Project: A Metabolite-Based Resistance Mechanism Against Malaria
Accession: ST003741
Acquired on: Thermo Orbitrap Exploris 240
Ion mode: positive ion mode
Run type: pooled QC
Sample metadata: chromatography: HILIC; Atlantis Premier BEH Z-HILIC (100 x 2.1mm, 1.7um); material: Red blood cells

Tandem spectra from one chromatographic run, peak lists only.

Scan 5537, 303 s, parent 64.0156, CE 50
strong (>30%): 43.180 47.240

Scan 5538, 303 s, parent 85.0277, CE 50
strong (>30%): 85.028
medium (5-30%): 50.445 57.033 67.224

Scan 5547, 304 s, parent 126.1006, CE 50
strong (>30%): 109.074 126.101
medium (5-30%): 85.658
weak (<5%): 44.686 51.485 60.519

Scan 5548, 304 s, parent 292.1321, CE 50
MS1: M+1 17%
strong (>30%): 60.081 157.044 224.940
medium (5-30%): 55.952 60.048 77.996 183.023

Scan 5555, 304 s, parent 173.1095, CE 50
strong (>30%): 86.863 126.101 127.105

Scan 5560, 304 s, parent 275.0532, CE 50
strong (>30%): 72.880 88.011 103.866 185.844 188.021

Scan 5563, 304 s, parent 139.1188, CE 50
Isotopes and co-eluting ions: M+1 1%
strong (>30%): 92.110
medium (5-30%): 47.053
weak (<5%): 46.064 139.120

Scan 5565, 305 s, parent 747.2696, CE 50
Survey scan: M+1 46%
strong (>30%): 497.144 498.149 557.162 616.175
medium (5-30%): 482.122 483.129
weak (<5%): 162.861 315.267 470.669

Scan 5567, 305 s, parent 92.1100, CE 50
strong (>30%): 46.064 47.053 92.110
medium (5-30%): 42.034 44.049

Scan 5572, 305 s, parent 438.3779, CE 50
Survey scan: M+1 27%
strong (>30%): 57.230 81.317 82.610 89.060 133.086

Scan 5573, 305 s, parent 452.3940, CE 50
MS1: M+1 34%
strong (>30%): 58.069 73.068 258.715 441.231

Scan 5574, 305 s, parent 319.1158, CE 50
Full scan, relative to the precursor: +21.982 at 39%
strong (>30%): 71.951 142.015 207.041 307.112

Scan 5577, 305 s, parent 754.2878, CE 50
strong (>30%): 80.089 174.026 227.737 497.143 498.151 557.165 616.182

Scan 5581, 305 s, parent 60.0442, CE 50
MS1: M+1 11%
strong (>30%): 43.018 60.044
weak (<5%): 42.034

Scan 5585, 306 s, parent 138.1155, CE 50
strong (>30%): 91.107 92.110
medium (5-30%): 46.050 47.053 59.064

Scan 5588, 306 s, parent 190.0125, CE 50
strong (>30%): 57.130 68.361 68.457 156.685

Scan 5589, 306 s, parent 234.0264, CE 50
strong (>30%): 59.049 95.983 142.065 174.849 188.022 203.862

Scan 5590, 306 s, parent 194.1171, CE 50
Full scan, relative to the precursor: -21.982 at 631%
strong (>30%): 59.246 99.843 135.044 157.724 194.118

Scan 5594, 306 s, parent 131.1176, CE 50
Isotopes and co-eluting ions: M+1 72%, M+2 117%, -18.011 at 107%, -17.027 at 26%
strong (>30%): 86.096
medium (5-30%): 44.049 131.118

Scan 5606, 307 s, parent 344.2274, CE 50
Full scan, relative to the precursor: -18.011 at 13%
strong (>30%): 89.060

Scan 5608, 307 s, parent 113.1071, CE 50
strong (>30%): 113.107
medium (5-30%): 91.665

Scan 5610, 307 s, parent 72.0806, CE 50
strong (>30%): 72.081
medium (5-30%): 44.049

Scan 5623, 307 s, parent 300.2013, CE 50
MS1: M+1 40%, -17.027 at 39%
strong (>30%): 52.568 66.150 84.803 89.060 99.090 204.326 275.615

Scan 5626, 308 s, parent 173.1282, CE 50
strong (>30%): 41.683 47.176 54.939 56.570 56.775 65.683 75.767 128.294 159.358

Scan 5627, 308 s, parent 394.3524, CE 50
strong (>30%): 371.071

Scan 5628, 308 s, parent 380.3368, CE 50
strong (>30%): 54.519 63.400 65.696 120.002 127.623 228.422 262.412

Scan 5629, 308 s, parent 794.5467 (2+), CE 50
strong (>30%): 189.969 327.078 383.142 439.206 495.267 551.332 607.393 663.459
medium (5-30%): 153.635 491.606

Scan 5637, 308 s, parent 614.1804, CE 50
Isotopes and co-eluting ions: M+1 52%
strong (>30%): 495.146 496.153 555.167 614.181
medium (5-30%): 195.203 278.276 481.137

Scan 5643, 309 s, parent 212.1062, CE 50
strong (>30%): 58.065 168.069

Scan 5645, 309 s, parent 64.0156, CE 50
strong (>30%): 42.960

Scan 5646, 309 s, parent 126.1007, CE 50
strong (>30%): 109.075 126.101
medium (5-30%): 55.896 120.040

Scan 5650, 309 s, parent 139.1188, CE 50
strong (>30%): 92.110
medium (5-30%): 47.053 139.120
weak (<5%): 46.064

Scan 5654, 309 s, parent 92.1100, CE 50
strong (>30%): 46.064 47.053 92.110
medium (5-30%): 42.034 44.049

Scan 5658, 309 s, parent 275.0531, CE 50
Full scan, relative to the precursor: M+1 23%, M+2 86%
strong (>30%): 53.441 56.054 70.245 76.846 78.019 79.403 90.559 148.827

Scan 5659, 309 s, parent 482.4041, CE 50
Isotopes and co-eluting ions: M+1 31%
strong (>30%): 83.923 89.060 179.990 217.202 331.947

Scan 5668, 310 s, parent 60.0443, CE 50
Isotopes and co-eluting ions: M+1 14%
strong (>30%): 43.018 60.044
weak (<5%): 42.034

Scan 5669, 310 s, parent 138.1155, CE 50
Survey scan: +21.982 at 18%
strong (>30%): 91.107 92.110
medium (5-30%): 47.053

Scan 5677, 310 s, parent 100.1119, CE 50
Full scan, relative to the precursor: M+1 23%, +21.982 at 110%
strong (>30%): 55.054 83.085 100.112

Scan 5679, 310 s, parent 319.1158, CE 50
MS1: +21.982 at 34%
strong (>30%): 50.746 51.833 88.969 92.818 106.161 130.410 142.017 160.360

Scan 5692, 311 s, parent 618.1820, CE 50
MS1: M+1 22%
strong (>30%): 501.142 560.160
medium (5-30%): 186.121 245.790 356.912 500.154 571.773

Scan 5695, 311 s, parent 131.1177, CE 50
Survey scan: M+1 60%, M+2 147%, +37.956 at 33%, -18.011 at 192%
strong (>30%): 86.096
medium (5-30%): 44.049 131.118

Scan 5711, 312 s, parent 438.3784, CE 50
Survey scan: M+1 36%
strong (>30%): 51.439 51.452 59.932 64.507 89.060 204.098 224.521 228.423

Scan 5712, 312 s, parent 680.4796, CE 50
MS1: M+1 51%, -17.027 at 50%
strong (>30%): 107.594 133.058 167.100 446.589

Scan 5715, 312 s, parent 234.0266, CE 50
strong (>30%): 95.229 114.113 132.353 140.969 157.380 168.495 172.398

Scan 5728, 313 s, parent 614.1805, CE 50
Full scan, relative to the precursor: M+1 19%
strong (>30%): 495.145 496.155 555.166 614.180
medium (5-30%): 255.735 285.328 301.135 480.124 481.134

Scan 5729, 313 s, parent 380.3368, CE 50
strong (>30%): 55.622 57.213 84.258 126.304 215.169 229.598 245.645 287.346

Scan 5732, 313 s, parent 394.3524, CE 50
strong (>30%): 52.324 57.819 94.777 107.016

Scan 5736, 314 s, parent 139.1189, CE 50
strong (>30%): 92.110
medium (5-30%): 47.053 139.121
weak (<5%): 46.064

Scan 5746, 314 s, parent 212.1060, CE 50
strong (>30%): 58.065 81.116 168.068

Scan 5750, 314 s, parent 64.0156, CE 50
strong (>30%): 42.031 42.962 43.837 44.999 45.144 45.803 49.979 51.417 51.939 53.027 53.132 53.245 54.054 58.387 58.902 59.811 61.875 62.459

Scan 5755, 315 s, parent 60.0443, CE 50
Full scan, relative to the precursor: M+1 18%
strong (>30%): 43.018 60.044
weak (<5%): 42.034
